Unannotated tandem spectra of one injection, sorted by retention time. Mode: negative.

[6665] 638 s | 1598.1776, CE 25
94.9851/0.15
99.8905/0.14
181.6666/0.19
255.2338/0.68
281.2492/1.00
283.2668/0.26
301.9555/0.22
305.2511/0.42
327.2112/0.18
336.0274/0.15
340.8808/0.14
374.8555/0.16
597.8347/0.16
730.5609/0.19
744.5569/0.45
752.5643/0.33
778.5886/0.75
791.0529/0.15
965.1649/0.21

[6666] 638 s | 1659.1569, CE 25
98.0028/0.06
112.9849/1.00
131.4445/0.06
236.2261/0.07
281.2487/0.12
301.7548/0.07
301.8750/0.08
341.0824/0.07
409.9644/0.06
705.5540/0.07
752.6732/0.06
768.3289/0.07
914.4297/0.07

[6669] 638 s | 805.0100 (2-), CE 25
253.2173/0.06
255.2339/0.39
256.2381/0.04
281.2496/1.00
282.2531/0.15
480.3111/0.06
744.5585/0.60
745.5618/0.29

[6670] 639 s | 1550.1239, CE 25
78.9582/0.08
140.0107/0.07
152.9957/0.06
196.0383/0.04
229.1974/0.06
281.2502/0.07
283.2380/0.14
283.2704/0.74
284.2705/0.04
327.2343/1.00
419.2562/0.06
480.3117/0.17
701.5154/0.05
702.5228/0.07
789.5504/0.05
790.5428/0.93

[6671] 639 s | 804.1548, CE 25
253.2188/0.07
255.2337/0.36
281.2495/1.00
480.3165/0.04
744.5583/0.35

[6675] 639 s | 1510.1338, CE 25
84.6180/0.05
109.8822/0.05
114.8783/0.05
115.4830/0.06
172.2456/0.05
279.2338/1.00
281.2500/0.08
301.9518/0.11
303.2355/0.22
329.2499/0.12
332.5321/0.05
358.9447/0.05
462.3040/0.10
521.5629/0.05
724.5312/0.46
750.5561/0.07

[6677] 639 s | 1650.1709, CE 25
87.2854/0.20
127.3207/0.20
152.9952/0.22
208.7895/0.24
281.2489/0.74
283.2647/0.46
301.9506/0.45
307.2646/0.25
770.5726/0.37
804.5981/0.36
864.5718/0.29
889.5884/0.92
890.5811/1.00
1195.5244/0.29

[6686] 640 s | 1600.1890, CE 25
82.6255/0.05
91.7854/0.05
110.9909/0.05
149.3645/0.05
255.2328/0.06
281.2499/1.00
282.2523/0.05
283.2656/0.16
301.8986/0.13
305.2499/0.56
309.2816/0.07
323.9292/0.05
327.2345/0.07
396.5125/0.05
445.2813/0.07
474.8388/0.05
727.5319/0.10
754.5746/0.38
770.5762/0.43
814.5735/0.09
1291.0359/0.05

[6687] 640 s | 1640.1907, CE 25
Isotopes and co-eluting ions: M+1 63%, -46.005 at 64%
96.8745/0.05
128.9494/0.05
151.1315/0.05
227.5103/0.05
281.2494/1.00
283.2660/0.24
303.2330/0.63
329.2518/0.13
340.1864/0.05
443.6554/0.05
508.3467/0.08
744.5562/0.10
770.5724/0.48
794.5753/0.46
820.5867/0.12
1129.8801/0.08

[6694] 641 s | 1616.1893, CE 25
281.2495/1.00
506.3266/0.04
770.5737/0.57

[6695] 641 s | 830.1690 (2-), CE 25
281.2495/1.00
506.3271/0.05
770.5733/0.60

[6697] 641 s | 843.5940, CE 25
75.9079/0.18
126.0767/0.20
281.2493/1.00
282.2550/0.31
293.2508/0.61
294.2552/0.28
305.2487/0.74
306.2527/0.60
319.2667/0.21
320.2622/0.22
783.5826/0.87

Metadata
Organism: Homo sapiens
Instrument: ABI Sciex 6600 TripleTOF
Strain: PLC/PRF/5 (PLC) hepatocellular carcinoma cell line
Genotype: circLARP2 knockout
Material: Cultured cells
This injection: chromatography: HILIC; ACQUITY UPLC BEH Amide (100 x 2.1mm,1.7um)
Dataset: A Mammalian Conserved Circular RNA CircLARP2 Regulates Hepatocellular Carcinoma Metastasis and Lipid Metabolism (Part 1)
